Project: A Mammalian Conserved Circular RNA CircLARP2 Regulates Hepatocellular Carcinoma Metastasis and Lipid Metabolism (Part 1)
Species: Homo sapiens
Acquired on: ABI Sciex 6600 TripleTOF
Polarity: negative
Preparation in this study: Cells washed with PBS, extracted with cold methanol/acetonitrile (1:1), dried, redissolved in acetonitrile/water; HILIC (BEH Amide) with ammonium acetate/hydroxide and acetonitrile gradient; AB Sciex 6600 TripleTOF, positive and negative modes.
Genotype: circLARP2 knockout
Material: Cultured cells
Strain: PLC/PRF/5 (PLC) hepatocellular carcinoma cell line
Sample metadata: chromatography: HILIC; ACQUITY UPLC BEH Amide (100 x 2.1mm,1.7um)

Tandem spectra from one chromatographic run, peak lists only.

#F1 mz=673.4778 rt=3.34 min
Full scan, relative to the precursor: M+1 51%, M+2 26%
m/z 673.4714/100|419.2722/67|94.9258/33|152.9933/33|255.2316/33|281.2380/33|283.2540/33|391.2246/33|417.2376/33|419.2520/33|447.2469/33|447.3094/33.

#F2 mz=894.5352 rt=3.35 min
m/z 894.5256/100|659.4586/40|746.5016/40|644.4832/27|747.5040/27|876.5208/27|391.1996/13|610.4918/13|644.4404/13|645.4396/13|659.4875/13|660.4621/13|673.4678/13|704.3909/13|746.4594/13|746.5323/13|836.4985/13|836.5310/13.

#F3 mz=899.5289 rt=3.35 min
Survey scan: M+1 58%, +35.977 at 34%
m/z 899.5294/100|894.4878/24|894.5508/24|894.5172/19|836.5188/10|894.4500/10|407.2098/5|630.2264/5|659.4225/5|746.4633/5|746.4863/5|747.5232/5|834.5245/5|856.5017/5|858.5138/5|863.3913/5|863.4243/5|876.5167/5|894.3911/5|894.4163/5|894.5676/5|894.5970/5.

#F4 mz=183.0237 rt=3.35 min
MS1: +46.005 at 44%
m/z 79.9616/100.

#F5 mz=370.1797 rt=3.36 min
m/z 41.9991/100|58.0274/100|74.0236/100|99.0549/100|233.1609/100|275.1726/100|292.1989/100.

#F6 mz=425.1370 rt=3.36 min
m/z 229.1382/100|255.1149/67|91.0373/33|117.0349/33|174.0503/33|192.0345/33|192.0696/33|193.9808/33|229.1127/33|248.9781/33|324.1847/33.

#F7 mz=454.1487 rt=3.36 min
m/z 140.9723/100|148.8625/100|198.0906/100|215.1171/100|418.1594/100.

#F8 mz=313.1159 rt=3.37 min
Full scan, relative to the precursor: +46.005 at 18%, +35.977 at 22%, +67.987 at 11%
m/z 88.0405/100|146.0506/100|102.0603/67|241.1257/67|258.9174/67|74.0248/33|148.0801/33|213.0981/33|241.0908/33|242.1042/33|251.1156/33|254.1014/33|269.1203/33|275.1027/33|285.1135/33.

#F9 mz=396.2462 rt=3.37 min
m/z 285.1183/100|59.0131/50|146.0472/50|275.0817/50|275.1074/50.

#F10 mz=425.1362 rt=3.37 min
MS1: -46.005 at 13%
m/z 229.1382/100|155.0878/67|246.9800/67|255.1081/67|255.1283/67|70.9433/33|74.0236/33|114.0339/33|127.9382/33|137.0723/33|140.9673/33|174.0484/33|193.9729/33|211.1171/33|299.9770/33|311.0954/33|352.9785/33|405.9745/33.

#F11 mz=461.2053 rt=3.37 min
m/z 140.9790/100|193.9749/42|142.9747/35|195.9801/35|246.9844/28|248.9758/28|299.9843/21|461.2019/21|87.9772/14|123.9472/14|72.9420/7|89.9666/7|127.9462/7|176.9467/7|197.9640/7|229.1212/7|250.9686/7|255.1171/7|301.9710/7|301.9930/7|409.9763/7.

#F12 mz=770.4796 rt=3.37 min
m/z 770.4746/100|142.9747/33|444.5024/33|570.3356/33|588.0108/33|605.0152/33.
